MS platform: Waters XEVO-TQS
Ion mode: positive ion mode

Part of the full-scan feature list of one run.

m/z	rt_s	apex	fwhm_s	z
711.334	835	7.8e6	32	-
240.586	838	9.6e6	76	-
402.676	838	8.8e6	63	-
583.829	842	8.5e6	32	-
798.511	842	8.1e6	32	-
460.608	845	8.8e6	51	-
326.626	848	9.5e6	54	-
408.117	848	7.1e6	28	-
533.645	851	1.0e7	136	-
753.770	851	9.5e6	51	-
797.935	851	7.9e6	32	-
583.957	861	8.7e6	35	-
562.065	861	8.2e6	25	-
540.814	864	9.9e6	95	-
181.303	864	8.2e6	28	-
687.075	864	7.8e6	25	-
430.393	864	7.6e6	28	-
798.319	867	8.8e6	47	-
628.379	867	8.7e6	19	-
518.154	870	9.5e6	92	-
628.507	870	8.2e6	22	-
528.076	873	8.7e6	28	-
570.515	873	8.7e6	19	-
555.024	873	8.3e6	22	-
754.474	876	8.5e6	13	-
